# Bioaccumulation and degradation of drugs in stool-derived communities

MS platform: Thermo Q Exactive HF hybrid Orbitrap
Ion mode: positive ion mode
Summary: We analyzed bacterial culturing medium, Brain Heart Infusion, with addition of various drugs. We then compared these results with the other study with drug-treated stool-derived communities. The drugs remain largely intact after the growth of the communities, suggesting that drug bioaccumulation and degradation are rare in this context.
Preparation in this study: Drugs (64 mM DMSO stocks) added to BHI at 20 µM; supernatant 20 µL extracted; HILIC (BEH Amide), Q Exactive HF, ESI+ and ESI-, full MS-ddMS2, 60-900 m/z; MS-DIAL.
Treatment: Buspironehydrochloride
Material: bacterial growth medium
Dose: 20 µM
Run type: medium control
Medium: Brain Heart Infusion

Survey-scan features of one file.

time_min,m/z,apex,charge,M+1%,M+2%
2.80,72.0511,4.6e5,-,-,-
2.80,446.2976,3.9e5,-,-,-
2.80,202.1227,3.4e5,-,-,-
2.81,333.1920,3.1e6,-,-,-
2.81,428.2868,1.7e6,-,-,-
2.81,325.0428,1.6e6,-,-,-
2.81,274.1397,1.3e6,-,-,-
2.81,390.1978,1.0e6,-,-,-
2.81,292.1499,9.3e5,-,-,-
2.81,227.1027,9.0e5,-,-,-
2.81,192.1061,8.3e5,-,-,-
2.81,61.0317,8.2e5,-,-,-
2.81,245.1262,7.8e5,-,-,-
2.81,457.2405,7.7e5,-,-,-
2.81,415.2267,7.7e5,-,-,-
2.81,156.0769,7.2e5,-,-,-
2.81,65.0485,7.0e5,-,-,-
2.81,606.2619,6.7e5,-,-,-
2.81,594.2440,5.8e5,-,-,-
2.81,136.0618,5.5e5,-,-,-
2.81,63.2035,4.7e5,-,-,-
2.82,362.1558,2.3e6,-,-,-
2.82,319.1401,2.2e6,-,-,-
2.82,302.1348,2.1e6,-,-,-
2.82,588.2991,1.9e6,-,-,-
2.82,199.0826,1.8e6,-,-,-
2.82,453.2458,1.3e6,-,-,-
2.82,398.2043,1.2e6,-,-,-
2.82,248.1241,1.2e6,-,-,-
2.82,239.1391,8.7e5,-,-,-
2.82,74.0242,8.6e5,-,-,-
2.82,531.2775,8.1e5,-,-,-
2.82,660.3200,8.1e5,-,-,-
2.82,98.0240,7.7e5,-,-,-
2.82,155.0426,7.7e5,-,-,-
2.82,226.1550,7.4e5,-,-,-
2.82,377.2031,7.4e5,-,-,-
2.82,70.0292,6.8e5,-,-,-
2.82,430.2774,6.6e5,-,-,-
2.82,346.1611,6.4e5,-,-,-
2.82,72.0499,6.4e5,-,-,-
2.82,264.1080,6.0e5,-,-,-
2.82,417.1982,5.7e5,-,-,-
2.82,486.2318,5.4e5,-,-,-
2.82,414.2094,5.4e5,-,-,-
2.82,65.0496,5.3e5,-,-,-
2.82,239.1504,5.2e5,-,-,-
2.82,504.2295,4.9e5,-,-,-
2.82,482.3087,4.1e5,-,-,-
2.82,456.2929,3.9e5,-,-,-
2.82,385.1289,3.1e6,-,-,-
2.82,151.0794,2.5e6,-,-,-
2.82,678.3206,1.9e6,1,36,-
2.82,620.2774,1.7e6,1,29,-
2.82,436.2403,1.2e6,-,-,-
2.82,134.0579,9.2e5,-,-,-
2.82,370.2085,9.1e5,-,-,-
2.82,387.1988,8.5e5,-,-,-
2.82,299.1006,7.8e5,-,-,-
2.82,460.3130,6.6e5,-,-,-
2.82,150.0762,6.1e5,-,-,-
2.82,343.1615,4.7e5,-,-,-
2.83,359.2402,4.1e6,1,14,-
2.83,188.1758,4.0e6,-,-,-
2.83,201.0870,2.3e6,-,-,-
2.83,275.1253,1.8e6,-,-,-
2.83,149.0576,1.5e6,-,-,-
2.83,189.0870,1.2e6,-,-,-
2.83,393.2241,8.8e5,-,-,-
2.83,131.0339,5.9e5,-,-,-
2.83,545.2571,4.0e5,-,-,-
2.83,239.1137,3.5e5,-,-,-
2.83,238.1549,3.3e6,-,-,-
2.83,389.2507,3.2e6,1,22,-
2.83,301.1507,3.1e6,1,12,-
2.83,282.1184,2.9e6,-,-,-
2.83,566.2933,2.7e6,1,24,-
2.83,283.6504,2.3e6,-,-,-
2.83,364.1535,2.2e6,-,-,-
2.83,343.1725,1.5e6,-,-,-
2.83,373.2559,1.4e6,-,-,-
2.83,289.1508,1.4e6,-,-,-
2.83,379.2087,1.4e6,-,-,-
2.83,402.2713,1.3e6,-,-,-
2.83,419.1773,1.3e6,-,-,-
2.83,354.2137,1.2e6,-,-,-
2.83,359.1922,1.1e6,-,-,-
2.83,218.1863,1.0e6,-,-,-
2.83,371.2404,8.3e5,-,-,-
2.83,365.2187,7.6e5,-,-,-
2.83,388.2189,6.7e5,-,-,-
2.83,483.2564,6.6e5,-,-,-
2.83,488.3071,6.3e5,-,-,-
2.83,113.0711,5.7e5,-,-,-
2.83,324.6623,5.2e5,-,-,-
2.83,186.1238,5.2e5,-,-,-
2.83,442.3023,3.9e5,-,-,-
2.83,284.1517,3.5e5,-,-,-
2.83,367.1716,3.3e5,-,-,-
2.84,203.1392,4.0e6,-,-,-
2.84,204.0979,2.4e6,-,-,-
2.84,131.1292,2.2e6,-,-,-
2.84,212.1394,1.6e6,-,-,-
2.84,198.0527,1.5e6,-,-,-
2.84,447.2273,1.5e6,2,49,-
2.84,415.1936,1.5e6,-,-,-
2.84,408.2345,1.1e6,-,-,-
2.84,649.8638,8.3e5,-,-,-
2.84,254.1500,6.9e5,-,-,-
2.84,228.1706,6.2e5,-,-,-
2.84,99.3034,5.5e5,-,-,-
2.84,432.2090,5.5e5,-,-,-
2.84,635.3218,4.2e5,-,-,-
2.84,99.3054,3.6e5,-,-,-
2.84,189.1235,3.6e5,-,-,-
2.85,326.1823,4.2e6,1,15,-
2.85,454.3026,3.2e6,1,24,-
2.85,274.2124,3.0e6,-,-,-
2.85,458.2245,2.1e6,1,24,22
2.85,227.6548,1.9e6,-,-,-
2.85,403.2301,1.6e6,-,-,-
2.85,533.2676,8.6e5,2,57,-
2.85,374.2034,6.8e5,-,-,-
2.85,164.1288,6.0e5,-,-,-
2.85,395.7451,5.8e5,-,-,-
2.85,264.1687,4.9e5,-,-,-
2.85,272.1242,4.4e5,-,-,-
2.85,98.9845,3.4e5,-,-,-
2.85,552.2302,4.5e6,1,28,-
2.85,290.1347,3.7e6,1,12,-
2.85,170.0924,3.6e6,-,-,-
2.85,644.3072,3.6e6,1,33,-
2.85,341.2184,2.7e6,1,14,-
2.85,713.4192,2.2e6,1,44,-
2.85,723.3647,2.1e6,3,117,-
2.85,315.1662,1.7e6,-,-,-
2.85,213.1710,1.6e6,-,-,-
2.85,211.1077,1.4e6,-,-,-
2.85,511.2507,1.4e6,1,34,-
2.85,343.2342,1.2e6,-,-,-
2.85,131.3327,6.3e5,-,-,-
2.85,757.3746,5.5e5,-,-,-
2.85,427.2302,5.4e5,-,-,-
2.85,706.3440,4.7e5,-,-,-
2.85,131.3359,4.3e5,-,-,-
2.85,272.1971,4.3e5,-,-,-
2.86,334.1609,4.3e6,1,13,-
2.86,252.1078,3.8e6,1,12,-
2.86,463.2037,2.6e6,1,17,28
2.86,387.1874,2.1e6,-,-,-
2.86,348.0706,1.6e6,-,-,-
2.86,502.2987,1.6e6,-,-,-
2.86,278.1349,1.4e6,-,-,-
2.86,519.2929,1.4e6,-,-,-
2.86,450.2574,1.2e6,-,-,-
2.86,351.2027,1.0e6,-,-,-
2.86,428.2142,1.0e6,-,-,-
2.86,679.6839,1.0e6,3,104,-
2.86,319.1501,1.0e6,-,-,-
2.86,287.1173,9.0e5,-,-,-
2.86,288.2277,8.9e5,-,-,-
2.86,485.2354,8.7e5,-,-,-
2.86,434.2248,8.1e5,-,-,-
2.86,507.2692,7.9e5,-,-,-
2.86,214.6345,7.3e5,-,-,-
2.86,385.2194,6.6e5,-,-,-
2.86,157.1336,6.1e5,-,-,-
2.86,458.2974,5.7e5,-,-,-
2.86,596.3768,5.5e5,-,-,-
2.86,355.7137,5.3e5,-,-,-
2.86,318.1657,4.6e5,-,-,-
2.86,251.6529,4.5e5,-,-,-
2.86,432.2818,4.1e5,-,-,-
2.86,669.3561,3.8e5,-,-,-
2.86,260.1608,3.8e5,-,-,-
2.86,473.3088,3.8e5,-,-,-
2.86,268.1656,3.7e5,-,-,-
2.87,416.2140,2.8e6,1,18,-
2.87,600.2989,2.5e6,1,26,-
2.87,428.2618,2.2e6,1,26,-
2.87,442.7479,2.2e6,2,48,-
2.87,234.0973,2.0e6,-,-,-
2.87,418.2661,1.8e6,1,23,-
2.87,443.2181,1.5e6,2,62,-
2.87,365.1055,1.3e6,-,-,-
2.87,444.2817,1.1e6,-,-,-
2.87,409.2203,1.0e6,-,-,-
2.87,403.1825,1.0e6,-,-,-
2.87,381.2133,9.7e5,-,-,-
2.87,559.2723,9.5e5,-,-,-
2.87,358.1721,9.0e5,-,-,-
2.87,318.1298,7.4e5,-,-,-
2.87,409.2443,6.5e5,-,-,-
2.87,372.1881,6.2e5,-,-,-
2.87,488.2837,5.9e5,-,-,-
2.87,423.2233,5.5e5,-,-,-
2.87,325.1130,5.2e5,-,-,-
2.87,515.3187,4.7e5,-,-,-
2.87,369.7292,4.5e5,-,-,-
2.87,529.3347,4.4e5,-,-,-
2.87,373.1835,4.3e5,-,-,-
2.87,332.1456,3.7e5,-,-,-
2.87,452.2504,3.6e5,-,-,-
2.87,103.1232,3.6e5,-,-,-
2.87,206.1520,4.4e6,2,29,-
2.87,405.1981,3.2e6,1,15,10
2.87,661.3312,2.7e6,3,93,-
2.87,398.2036,1.3e6,-,-,-
2.87,724.3151,1.2e6,1,35,-
2.87,267.1011,1.0e6,-,-,-
2.87,300.1665,1.0e6,-,-,-
2.87,174.1602,7.2e5,-,-,-
2.87,352.7265,6.4e5,-,-,-
2.87,303.1740,5.2e5,-,-,-
2.87,414.2111,4.5e5,-,-,-
2.87,241.1295,3.5e5,-,-,-
2.88,414.2712,3.0e6,1,24,-
2.88,375.2354,2.9e6,1,23,-
2.88,443.7429,2.7e6,2,48,-
2.88,294.1672,2.2e6,-,-,-
2.88,187.1260,1.4e6,-,-,-
2.88,400.2555,1.3e6,-,-,-
2.88,435.2087,1.1e6,-,-,-
2.88,111.5591,1.1e6,-,-,-
2.88,147.5873,1.0e6,-,-,-
2.88,626.3867,6.5e5,-,-,-
2.88,521.2769,6.1e5,2,53,-
2.88,278.6763,4.5e5,-,-,-
2.88,223.0747,3.7e5,-,-,-
2.89,179.1285,4.2e6,2,16,-
2.89,369.2498,4.0e6,1,21,-
2.89,549.3035,3.4e6,1,36,-
2.89,185.1285,3.3e6,2,18,-
2.89,373.2447,2.5e6,-,-,-
2.89,416.2618,1.5e6,-,-,-
2.89,589.2830,1.0e6,-,-,-
2.89,384.1880,1.0e6,-,-,-
2.89,198.0874,9.6e5,-,-,-
2.89,111.5615,7.7e5,-,-,-
2.89,61.5447,6.6e5,-,-,-
2.89,224.1395,6.5e5,-,-,-
2.89,460.2758,6.0e5,-,-,-
2.89,474.2674,6.0e5,-,-,-
2.89,68.5461,5.9e5,-,-,-
2.89,421.1908,5.7e5,-,-,-
2.89,250.1657,5.5e5,-,-,-
2.89,229.1546,5.4e5,-,-,-
2.89,313.6972,4.9e5,-,-,-
2.89,474.2917,4.8e5,-,-,-
2.89,61.5457,4.6e5,-,-,-
2.89,499.2990,4.5e5,-,-,-
2.89,68.5472,3.8e5,-,-,-
2.89,224.6232,3.7e5,-,-,-
2.89,189.1347,3.0e6,-,-,-
2.89,402.2463,2.4e6,1,19,-
2.89,422.2505,2.3e6,1,21,-
2.89,360.6874,2.3e6,2,34,-
2.89,345.1770,2.2e6,-,-,-
2.89,348.1404,2.2e6,-,-,-
2.89,180.0867,1.8e6,-,-,-
2.89,472.2897,1.8e6,-,-,-
2.89,374.2396,1.7e6,-,-,-
2.89,275.1551,1.5e6,2,36,-
2.89,388.2556,1.5e6,-,-,-
2.89,412.2190,1.3e6,-,-,-
2.89,312.1671,1.3e6,-,-,-
2.89,462.2196,1.2e6,-,-,-
2.89,413.7629,1.2e6,-,-,-
2.89,225.1235,1.1e6,-,-,-
2.89,617.6508,1.1e6,3,104,-
2.89,455.2252,1.1e6,1,27,-
2.89,504.2489,1.0e6,-,-,-
2.89,546.2403,1.0e6,1,45,-
2.89,764.3648,1.0e6,-,-,-
2.89,425.7248,9.1e5,2,59,-
2.89,476.1615,9.1e5,-,-,-
2.89,802.4464,8.8e5,1,36,-
2.89,547.2915,8.4e5,-,-,-
2.89,489.2769,7.7e5,2,58,-
2.89,522.2665,7.5e5,-,-,-
2.89,275.1352,7.1e5,-,-,-
2.89,386.2036,6.8e5,-,-,-
2.89,257.1610,6.4e5,-,-,-
2.89,318.6769,5.6e5,-,-,-
2.89,349.1904,5.5e5,-,-,-
2.89,548.2933,5.3e5,-,-,-
2.89,612.3720,5.2e5,-,-,-
2.89,437.2142,4.2e5,-,-,-
2.89,365.1826,4.1e5,-,-,-
2.89,402.1983,4.0e5,-,-,-
2.89,247.1783,3.8e5,-,-,-
2.90,338.1824,4.3e6,1,14,-
2.90,205.0820,4.1e6,1,8,-
2.90,163.0714,3.1e6,-,-,-
2.90,382.6861,2.3e6,2,41,-
2.90,201.0870,1.7e6,-,-,-
2.90,631.2758,1.4e6,-,-,-
2.90,188.1394,1.1e6,-,-,-
2.90,485.7721,8.8e5,-,-,-
2.90,306.1297,8.3e5,-,-,-
2.90,545.2558,8.2e5,-,-,-
2.90,187.0714,7.0e5,-,-,-
2.90,406.1821,6.6e5,-,-,-
2.90,323.1450,6.5e5,-,-,-
2.90,363.2008,5.7e5,-,-,-
2.90,339.1399,5.6e5,-,-,-
2.90,370.1722,5.5e5,-,-,-
2.90,621.8190,5.2e5,2,67,-
2.90,346.2089,4.5e5,-,-,-
2.90,240.0973,4.5e5,-,-,-
2.90,597.3072,4.3e5,-,-,-
2.90,263.6347,4.1e5,-,-,-
2.90,70.0293,3.7e5,-,-,-
2.91,310.1762,3.8e6,1,19,-
2.91,646.6616,3.3e6,3,101,-
2.91,328.1062,3.3e6,-,-,-
2.91,259.1401,3.0e6,1,17,-
2.91,373.1719,2.9e6,-,-,-
2.91,204.0980,2.6e6,-,-,-
2.91,74.0241,2.2e6,-,-,-
2.91,489.2307,8.2e5,-,-,-
2.91,523.2251,7.2e5,-,-,-
2.91,368.6974,5.9e5,-,-,-
2.91,383.1666,3.8e5,-,-,-
2.91,543.8192,3.5e5,-,-,-
2.91,295.1137,4.2e6,-,-,-
2.91,157.1085,3.6e6,-,-,-
2.91,178.0710,3.0e6,-,-,-
2.91,282.1184,3.0e6,-,-,-
2.91,324.0593,2.9e6,1,9,-
2.91,133.5843,2.4e6,-,-,-
2.91,192.0867,2.2e6,-,-,-
2.91,220.0816,1.8e6,-,-,-
2.91,274.1035,1.5e6,-,-,-
2.91,405.7113,1.2e6,2,41,-
2.91,561.2517,1.2e6,-,-,-
2.91,112.0508,1.0e6,-,-,-
2.91,408.2094,9.7e5,-,-,-
2.91,411.1618,7.5e5,-,-,-
2.91,556.2987,7.3e5,2,56,-
2.91,222.0973,6.8e5,-,-,-
2.91,283.1526,6.3e5,-,-,-
2.91,208.0816,5.9e5,-,-,-
2.91,191.0663,5.9e5,-,-,-
2.91,279.1188,5.7e5,-,-,-
2.91,546.2879,5.6e5,-,-,-
2.91,700.3267,4.9e5,-,-,-
2.91,317.1456,4.9e5,-,-,-
2.91,388.1829,4.6e5,-,-,-
2.91,353.2115,4.4e5,-,-,-
2.91,304.6518,4.4e5,-,-,-
2.91,396.1615,4.2e5,-,-,-
2.91,449.1879,3.9e5,-,-,-
2.91,460.2518,3.5e5,-,-,-
2.91,350.1560,3.5e5,-,-,-
2.91,197.0922,3.4e5,-,-,-
2.92,303.2028,3.4e6,1,13,-
2.92,305.1456,3.2e6,-,-,-
2.92,262.1035,2.6e6,-,-,-
2.92,161.1285,2.1e6,-,-,-
2.92,250.0923,1.9e6,-,-,-
2.92,259.0926,1.4e6,-,-,-
2.92,646.3235,1.4e6,-,-,-
2.92,231.0977,1.3e6,-,-,-
2.92,238.0923,1.3e6,-,-,-
2.92,309.1293,1.2e6,-,-,-
2.92,381.7109,1.1e6,-,-,-
2.92,249.1453,1.0e6,-,-,-
2.92,292.1028,9.0e5,-,-,-
2.92,253.0854,8.0e5,-,-,-
2.92,347.1562,7.7e5,-,-,-
2.92,378.1507,7.4e5,-,-,-
2.92,555.2055,7.3e5,-,-,-
2.92,389.2156,6.3e5,-,-,-
2.92,264.1192,6.3e5,-,-,-
2.92,344.2002,5.6e5,-,-,-
2.92,324.1671,5.1e5,-,-,-
2.92,590.2978,5.0e5,2,75,-
2.92,265.1948,5.0e5,-,-,-
2.92,353.1558,4.9e5,-,-,-
2.92,172.1080,4.8e5,-,-,-
2.92,392.1662,4.7e5,-,-,-
2.92,395.2041,4.6e5,-,-,-
2.92,666.6624,4.5e5,-,-,-
2.92,390.9206,4.1e5,-,-,-
2.92,334.1247,4.0e5,-,-,-
2.92,176.0918,3.4e5,-,-,-
2.92,279.1979,3.2e5,-,-,-
2.93,253.1297,4.1e6,1,13,-
2.93,136.5896,3.6e6,-,-,-
2.93,143.1054,3.4e6,-,-,-
2.93,285.2035,2.5e6,-,-,-
2.93,361.2079,1.1e6,-,-,-
2.93,313.1750,9.6e5,-,-,-
2.93,400.7189,8.5e5,-,-,-
2.93,436.2402,6.8e5,-,-,-
2.93,152.0567,6.7e5,-,-,-
2.93,435.1728,6.1e5,-,-,-
2.93,195.1234,6.0e5,-,-,-
2.93,481.1599,5.3e5,-,-,-
